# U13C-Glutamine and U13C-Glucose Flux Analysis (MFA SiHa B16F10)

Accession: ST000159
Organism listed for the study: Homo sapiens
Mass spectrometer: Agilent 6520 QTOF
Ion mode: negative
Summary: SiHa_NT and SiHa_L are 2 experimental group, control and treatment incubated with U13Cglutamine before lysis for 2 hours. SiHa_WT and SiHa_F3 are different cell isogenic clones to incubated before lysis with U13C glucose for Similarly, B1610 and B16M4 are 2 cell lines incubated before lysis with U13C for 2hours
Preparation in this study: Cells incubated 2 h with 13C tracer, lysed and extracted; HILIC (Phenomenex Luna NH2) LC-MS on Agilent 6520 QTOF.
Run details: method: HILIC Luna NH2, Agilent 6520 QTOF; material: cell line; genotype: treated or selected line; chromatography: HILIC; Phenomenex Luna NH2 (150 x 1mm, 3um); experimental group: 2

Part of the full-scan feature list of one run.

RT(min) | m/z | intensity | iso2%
14.30 | 289.063 | 1.6e3 | -
14.32 | 233.924 | 3.1e3 | -
14.32 | 441.136 | 1.3e3 | -
14.32 | 195.037 | 1.1e3 | -
14.32 | 370.869 | 1.0e3 | -
14.32 | 352.859 | 9.9e2 | -
14.34 | 247.048 | 2.5e3 | -
14.34 | 234.924 | 2.4e3 | -
14.34 | 607.376 | 1.0e3 | -
14.35 | 263.008 | 2.3e3 | -
14.35 | 325.024 | 2.1e3 | -
14.35 | 260.022 | 1.9e3 | -
14.35 | 364.889 | 1.0e3 | -
14.37 | 196.994 | 1.7e3 | -
14.37 | 214.917 | 1.4e3 | -
14.37 | 293.892 | 1.2e3 | -
14.37 | 475.302 | 1.0e3 | -
14.42 | 258.922 | 2.4e3 | -
14.42 | 274.055 | 1.1e3 | -
14.44 | 201.070 | 2.0e3 | -
14.44 | 195.038 | 1.4e3 | -
14.45 | 210.928 | 1.7e3 | -
14.45 | 345.092 | 1.2e3 | -
14.49 | 285.046 | 1.1e3 | -
14.50 | 461.289 | 1.1e3 | -
14.52 | 256.897 | 2.6e3 | -
14.52 | 178.974 | 1.3e3 | -
14.54 | 279.048 | 2.2e3 | -
14.54 | 218.912 | 1.1e3 | -
14.55 | 118.953 | 1.7e3 | -
14.55 | 240.954 | 1.3e3 | -
14.55 | 134.036 | 1.0e3 | -
14.57 | 358.109 | 2.6e3 | -
14.57 | 443.110 | 1.6e3 | -
14.57 | 449.108 | 1.6e3 | -
14.57 | 379.994 | 1.3e3 | -
14.57 | 503.067 | 1.1e3 | -
14.59 | 196.927 | 2.0e3 | -
14.59 | 214.933 | 1.6e3 | -
14.59 | 348.889 | 1.3e3 | -
